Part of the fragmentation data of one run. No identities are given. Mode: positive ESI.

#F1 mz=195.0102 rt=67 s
#Peak m/z,intensity
113.145,70
145.053,120
149.053,264
151.044,604
153.833,82
160.987,96
161.958,159
163.803,270
164.967,942
165.055,265
166.959,197
169.959,122
175.016,999
175.184,339
175.960,205
176.843,202
182.990,198
183.810,84

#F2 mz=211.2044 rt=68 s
#Peak m/z,intensity
103.107,89
105.094,122
115.015,52
119.036,155
123.055,295
125.117,147
134.904,48
139.053,63
141.018,299
147.171,95
149.011,118
151.082,219
153.062,143
161.167,53
162.932,120
163.118,60
166.063,62
167.067,301
174.077,90
175.122,260
177.047,206
181.084,70
191.012,996
191.824,197
193.036,999
208.772,49
209.016,61

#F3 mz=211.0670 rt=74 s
#Peak m/z,intensity
105.080,254
113.118,67
119.098,285
120.959,53
123.026,372
132.084,97
133.137,102
135.104,188
136.994,54
141.014,432
145.034,119
147.084,114
151.129,142
159.057,144
161.062,166
163.060,92
165.138,245
166.997,148
175.073,705
177.087,206
179.006,153
181.212,58
182.927,43
190.185,191
190.986,854
191.950,93
193.081,999
193.991,111

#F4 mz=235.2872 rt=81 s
#Peak m/z,intensity
105.134,70
117.075,67
119.120,226
131.151,352
133.173,99
135.055,72
139.089,78
144.042,120
147.145,283
149.101,78
151.093,126
157.101,308
159.121,999
161.038,105
165.083,93
175.105,547
176.117,395
177.093,74
179.089,133
185.082,425
189.107,785
189.930,83
191.121,788
193.077,227
203.073,737
207.113,336
216.148,56
217.109,317

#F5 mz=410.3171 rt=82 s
#Peak m/z,intensity
134.117,69
162.089,305
190.049,739
191.005,71
283.143,999
284.171,229
289.060,250
391.158,92
393.284,56

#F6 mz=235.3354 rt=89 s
#Peak m/z,intensity
117.132,55
131.113,226
133.177,91
134.980,58
139.001,56
144.143,90
147.099,290
151.103,64
157.116,392
159.091,999
161.063,141
162.084,44
163.032,41
165.107,61
175.106,552
176.138,333
179.056,89
185.050,399
189.100,717
191.106,843
193.127,168
203.069,471
205.095,60
207.097,268
217.114,210

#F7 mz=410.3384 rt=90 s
#Peak m/z,intensity
134.138,95
162.091,449
190.057,786
191.053,67
283.135,999
284.167,265
288.320,41
289.086,244
289.888,41
379.218,41
391.138,108
393.238,47

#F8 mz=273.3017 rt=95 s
#Peak m/z,intensity
109.049,56
144.085,999
167.054,69
202.963,43
211.002,56
227.180,51
229.041,172
245.022,60
253.143,59
254.014,59
255.102,250
256.075,435
257.064,46

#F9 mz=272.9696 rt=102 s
#Peak m/z,intensity
109.080,45
144.084,999
151.131,47
165.094,50
167.013,134
177.105,57
189.001,44
199.105,50
203.041,70
209.010,58
229.008,210
244.000,50
245.102,59
253.058,66
253.316,56
254.049,131
255.048,266
256.079,403

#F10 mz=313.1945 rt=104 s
#Peak m/z,intensity
109.107,751
111.130,367
112.876,315
123.154,505
172.170,522
187.172,404
189.022,251
194.116,313
219.195,408
226.997,258
228.048,242
239.155,453
246.242,269
249.014,253
250.029,578
251.033,403
252.179,299
253.086,340
257.193,352
267.134,458
267.998,999
268.919,360
289.243,237
293.260,351
293.977,543
295.061,705
295.264,357
296.317,392

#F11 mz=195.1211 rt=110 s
#Peak m/z,intensity
122.919,214
136.018,56
146.985,147
151.082,80
165.013,999
167.147,194
175.116,184
175.928,445

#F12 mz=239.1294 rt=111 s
#Peak m/z,intensity
165.069,649
179.048,836
193.052,851
195.030,560
221.057,999

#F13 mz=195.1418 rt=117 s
#Peak m/z,intensity
109.053,285
110.991,161
119.053,259
129.922,82
135.028,999
137.176,424
150.998,759
151.180,138
153.085,353
153.866,233
163.051,119
165.131,626
167.084,162
168.990,104
175.163,681

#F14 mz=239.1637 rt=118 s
#Peak m/z,intensity
137.119,58
165.087,489
179.055,727
193.018,673
195.029,428
219.102,70
221.029,999

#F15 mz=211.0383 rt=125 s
#Peak m/z,intensity
105.119,46
109.110,76
111.050,386
121.103,104
122.893,158
123.149,51
124.950,60
129.027,999
132.946,127
133.151,59
134.996,82
141.081,74
144.991,42
147.156,74
149.059,148
151.070,185
163.031,158
165.092,287
167.096,552
176.979,98
181.125,64
191.092,667
191.874,61
193.018,466
200.959,87

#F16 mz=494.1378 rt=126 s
#Peak m/z,intensity
325.958,285
363.978,999
364.977,179
366.007,44
375.038,50
380.031,57
390.009,257
391.003,285
393.067,84
406.032,127
407.035,151
407.993,776
408.975,792
419.057,87
423.963,45
431.984,190
433.020,79
434.038,47
435.926,57
436.999,47
437.995,57
448.995,44
450.009,256
451.032,78
466.052,234
466.990,125
476.022,176
476.999,80

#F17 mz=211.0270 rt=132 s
#Peak m/z,intensity
111.057,87
118.978,40
121.056,70
123.053,164
127.084,42
129.064,999
133.120,76
135.114,112
137.141,56
139.052,45
141.005,98
146.988,128
147.908,85
149.012,167
149.164,47
150.980,102
153.015,52
163.172,166
165.074,155
167.129,305
175.038,166
176.927,43
183.143,78
191.010,588
191.948,54
193.037,408
208.796,54

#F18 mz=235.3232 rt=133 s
#Peak m/z,intensity
105.129,71
119.132,146
129.031,83
131.102,189
133.129,153
135.129,89
139.128,98
142.116,73
144.143,130
147.120,457
151.163,175
157.101,328
159.114,999
161.069,186
165.101,133
175.101,628
176.129,413
177.064,55
179.105,77
185.056,499
189.125,857
191.101,865
193.109,342
202.057,59
203.087,698
207.094,384
215.117,54
217.092,243

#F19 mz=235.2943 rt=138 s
#Peak m/z,intensity
105.073,122
117.116,57
119.120,52
131.091,154
133.078,64
135.088,53
138.997,67
142.076,47
144.049,80
145.141,56
147.117,424
149.085,46
151.126,114
157.090,349
159.128,999
161.195,155
165.097,119
175.105,542
176.114,374
179.103,106
185.046,331
189.088,827
191.126,685
193.058,212
203.056,642
205.200,102
207.082,412
217.071,180

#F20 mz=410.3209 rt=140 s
#Peak m/z,intensity
134.095,127
162.087,293
163.054,57
190.057,640
191.016,46
283.147,999
284.169,199
287.160,41
289.056,226
391.101,83

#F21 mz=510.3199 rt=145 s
#Peak m/z,intensity
264.004,147
281.981,199
282.955,106
298.024,89
324.009,99
338.005,167
339.066,196
342.035,162
348.045,104
362.010,115
363.028,191
365.078,140
380.023,999
381.064,458
382.030,221
391.002,171
404.033,94
406.049,367
407.072,170
408.025,140
409.060,388
424.030,468
425.023,422
426.048,130
448.074,107
464.018,315
466.068,180
491.984,395

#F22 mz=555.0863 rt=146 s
#Peak m/z,intensity
193.084,138
323.984,205
346.071,136
372.016,148
391.039,293
406.023,999
407.018,249
416.038,149
417.988,221
424.951,201
431.027,126
432.133,122
433.007,134
434.016,323
435.012,469
435.951,148
448.082,382
449.074,119
464.029,175
466.097,191
490.894,120
491.097,126
492.006,291
492.942,334
494.110,152
509.964,183
527.538,118
537.097,142

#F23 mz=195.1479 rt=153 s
#Peak m/z,intensity
115.055,197
130.084,68
133.039,153
133.990,79
137.065,999
147.053,145
149.146,160
151.174,300
157.147,290
164.966,489
165.134,426
166.035,248
167.082,51
175.138,69
177.115,150
177.896,317

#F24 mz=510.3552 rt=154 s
#Peak m/z,intensity
237.987,136
264.991,126
265.972,111
282.006,216
283.014,129
307.994,125
337.859,126
339.011,277
341.995,342
361.986,140
365.015,262
379.990,999
381.035,472
382.033,168
391.060,170
399.062,117
405.972,338
407.008,115
408.025,124
409.046,700
423.051,134
424.033,305
425.051,387
426.018,112
448.009,169
464.034,256
465.979,188
492.044,512

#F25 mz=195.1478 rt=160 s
#Peak m/z,intensity
114.084,589
133.024,626
135.052,121
137.104,215
138.084,304
146.989,164
160.989,102
163.048,76
165.007,996
175.080,999
175.840,322
176.069,268
178.083,179

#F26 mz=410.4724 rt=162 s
#Peak m/z,intensity
134.135,66
162.096,349
190.069,639
191.045,60
283.129,999
284.168,269
289.017,180
391.103,85

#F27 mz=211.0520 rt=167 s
#Peak m/z,intensity
105.100,154
111.084,175
123.079,310
132.998,80
134.959,197
137.149,68
140.978,118
145.927,66
147.002,189
148.988,119
151.045,382
162.923,111
163.104,146
163.959,72
165.027,188
167.084,178
175.031,780
177.047,146
178.085,89
179.025,80
180.867,182
183.056,104
191.039,999
191.898,121
192.117,356
193.067,375
194.045,80
209.147,89

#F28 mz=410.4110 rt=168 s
#Peak m/z,intensity
134.075,69
162.058,347
163.101,54
190.087,738
191.033,106
283.160,999
284.176,259
288.996,245
391.044,82

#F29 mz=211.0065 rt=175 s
#Peak m/z,intensity
100.025,60
112.989,130
121.040,100
123.106,141
128.915,114
131.064,52
135.070,330
137.079,130
141.039,224
145.068,124
147.110,52
149.022,487
150.108,122
151.044,134
153.108,59
161.024,53
163.054,271
165.208,90
167.072,508
170.990,92
173.209,67
175.025,500
181.064,271
191.102,999
191.795,59
192.038,160
193.010,289

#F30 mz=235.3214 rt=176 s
#Peak m/z,intensity
117.100,94
131.121,193
133.090,93
135.074,92
139.060,93
142.093,54
144.116,140
147.137,334
151.034,154
157.086,401
159.127,964
159.841,58
161.115,152
162.070,52
165.108,105
175.075,535
176.110,390
179.106,125
185.089,388
187.013,82
189.103,890
191.099,999
193.069,174
202.095,70
203.071,706
207.056,298
215.022,70
217.036,236

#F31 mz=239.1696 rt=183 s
#Peak m/z,intensity
107.052,54
109.105,51
111.045,283
121.058,140
123.095,76
129.011,82
131.104,54
135.008,53
137.048,225
139.059,81
147.045,75
149.026,135
151.052,129
153.089,111
155.027,147
161.096,67
165.030,999
167.113,91
177.054,804
178.932,84
182.982,104
193.059,352
195.020,372
197.048,95
203.027,204
209.046,55
219.123,105
221.087,253

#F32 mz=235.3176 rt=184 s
#Peak m/z,intensity
105.144,71
117.104,46
129.090,71
131.068,187
133.154,51
135.118,52
139.036,78
147.101,305
149.098,82
151.046,157
157.096,248
159.095,999
161.098,171
165.090,72
173.048,59
175.089,392
176.088,233
179.066,106
185.075,409
189.111,786
189.976,50
191.145,670
193.089,255
203.070,535
205.043,45
207.077,215
216.119,79
217.041,240

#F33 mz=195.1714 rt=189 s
#Peak m/z,intensity
114.076,576
132.927,108
135.144,194
151.178,271
160.959,285
165.090,931
175.002,999
176.928,389
177.131,78
178.178,136

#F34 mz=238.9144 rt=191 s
#Peak m/z,intensity
109.092,360
111.136,573
121.015,98
125.997,144
127.041,367
137.099,284
139.059,364
151.078,280
153.108,214
165.021,458
175.065,120
177.030,428
178.147,117
178.806,104
179.084,219
181.110,111
182.984,123
191.073,325
193.020,999
194.000,303
195.034,117
196.227,112
203.051,208
205.063,246
207.170,117
209.086,121
219.085,549
221.054,328

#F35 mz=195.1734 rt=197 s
#Peak m/z,intensity
137.052,41
147.084,141
150.022,88
151.027,500
152.991,53
165.061,509
173.960,101
175.064,999
175.882,165
176.865,155
177.125,96
177.898,50

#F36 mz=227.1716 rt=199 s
#Peak m/z,intensity
100.117,90
111.070,197
123.074,157
125.074,149
137.093,218
139.040,232
151.030,75
153.017,78
155.095,423
164.992,390
167.095,342
168.196,113
168.874,116
169.132,98
175.096,241
178.975,229
180.101,75
181.095,421
182.042,97
183.125,672
191.080,143
192.989,121
195.070,88
196.912,280
197.172,138
207.071,999
208.007,260
209.185,597

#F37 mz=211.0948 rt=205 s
#Peak m/z,intensity
102.991,108
105.069,115
111.101,159
123.029,304
131.052,92
133.071,305
135.061,236
137.092,95
141.075,300
142.959,74
151.115,271
152.171,92
155.036,195
161.019,109
163.071,324
164.112,60
167.035,419
169.027,84
175.010,470
176.865,97
177.177,73
179.065,127
180.946,107
183.102,113
191.006,999
192.126,133
193.028,797
194.063,208

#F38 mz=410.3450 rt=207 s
#Peak m/z,intensity
134.077,79
162.118,280
190.041,660
191.042,80
283.155,999
284.138,240
287.053,47
288.288,40
289.035,236
391.087,127
392.149,41

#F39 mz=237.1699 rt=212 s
#Peak m/z,intensity
107.096,54
109.042,167
111.066,213
119.086,116
135.048,68
137.065,592
138.995,242
145.010,75
147.067,84
149.011,483
150.947,91
153.148,47
163.046,104
165.044,137
175.035,90
179.103,45
190.946,75
193.025,999
195.000,49
209.178,43
219.001,102

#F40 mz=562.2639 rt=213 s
#Peak m/z,intensity
426.987,66
441.988,93
442.990,186
446.081,68
446.993,999
447.965,332
448.954,77
456.967,120
463.951,61
471.002,138
484.999,61
485.932,62
486.970,726
487.933,143
488.978,106
497.035,81
503.069,61
503.937,686
504.979,310
505.967,82
514.983,847
516.005,258
527.068,73
528.989,250
530.024,81
543.990,179
544.956,73
546.997,115

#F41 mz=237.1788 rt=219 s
#Peak m/z,intensity
109.083,84
111.127,127
119.043,95
127.063,53
137.035,575
139.028,220
147.029,137
148.978,458
151.023,130
155.019,66
163.062,105
165.067,185
167.090,101
173.022,47
177.023,83
179.007,88
181.126,42
191.018,92
192.984,999
207.133,41
219.094,56

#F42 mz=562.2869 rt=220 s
#Peak m/z,intensity
237.017,66
377.016,72
414.946,70
442.012,64
443.020,197
445.951,76
446.976,999
448.007,209
448.954,63
455.010,71
456.960,128
467.030,72
469.003,53
484.989,122
485.976,97
486.995,605
487.998,96
496.999,190
503.999,556
504.982,240
515.000,541
516.023,236
528.950,272
529.972,102
543.996,162
545.001,115
545.961,59
546.943,98

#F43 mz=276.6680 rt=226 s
#Peak m/z,intensity
107.121,135
126.022,96
133.116,82
144.049,209
155.017,91
163.143,123
177.105,83
184.178,83
205.866,93
218.986,84
230.959,494
231.977,999
233.114,87
236.929,138
245.084,106
247.037,109
257.073,119
258.064,206
259.151,90

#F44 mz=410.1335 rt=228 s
#Peak m/z,intensity
156.073,117
162.074,312
190.052,610
191.025,68
237.052,999
238.077,107
255.066,246
274.939,64
283.149,964
284.130,233
287.080,57
289.127,263
390.128,109
391.182,102
391.998,51
392.980,42

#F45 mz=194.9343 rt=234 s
#Peak m/z,intensity
112.116,63
119.145,215
133.104,78
134.993,84
137.072,181
147.092,191
148.984,999
150.009,55
151.043,174
152.146,42
161.022,63
165.039,375
173.053,71
175.059,582
176.202,89

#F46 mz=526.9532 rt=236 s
#Peak m/z,intensity
244.082,278
273.074,218
275.022,999
291.146,213
399.655,180
400.129,358
401.006,806
431.117,159
452.097,162
453.993,162
462.931,177
464.042,236
465.138,188
466.984,236
483.029,160
489.113,280
491.108,228
492.056,394
498.100,191
498.961,174
503.590,309
504.113,210
506.986,341
507.984,355
509.139,681
510.059,325
513.053,181
516.928,178

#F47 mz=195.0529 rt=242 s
#Peak m/z,intensity
109.113,46
123.016,93
135.147,201
136.997,293
137.181,183
147.106,340
148.981,350
151.026,606
160.989,57
165.060,637
175.113,999

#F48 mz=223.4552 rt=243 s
#Peak m/z,intensity
119.161,67
147.101,94
161.031,185
163.070,219
173.016,117
177.101,138
179.075,110
181.071,77
187.055,328
188.146,49
191.084,176
193.030,42
203.115,52
205.057,999

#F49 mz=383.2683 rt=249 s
#Peak m/z,intensity
205.065,556
206.062,44
221.064,999
222.026,75
223.027,88
263.012,114

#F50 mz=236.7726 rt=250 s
#Peak m/z,intensity
119.105,103
131.067,110
133.120,96
137.061,135
139.014,248
140.984,100
149.031,159
150.939,119
157.053,336
159.091,605
160.106,101
161.143,103
165.020,198
175.118,534
176.107,323
177.120,208
179.007,116
185.112,234
189.099,675
190.079,110
191.117,999
192.121,104
193.034,450
203.055,442
204.106,101
207.172,253
217.190,173
219.066,269

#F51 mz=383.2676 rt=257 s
#Peak m/z,intensity
205.034,542
206.025,56
219.047,103
221.065,999
222.082,67
223.070,81
263.071,92
305.037,50
364.103,81
365.110,58

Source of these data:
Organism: Fungi
Acquired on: amaZon X
Preparation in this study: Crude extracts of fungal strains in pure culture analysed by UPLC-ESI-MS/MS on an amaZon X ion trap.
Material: crude extract of pure fungal culture
Method: UPLC-ESI-MS/MS, amaZon X
Setting: root endosphere isolate
Dataset: Metabolomics-based chemotaxonomy of root endophytic fungi - UPLC-ESI-MS/MS dataset
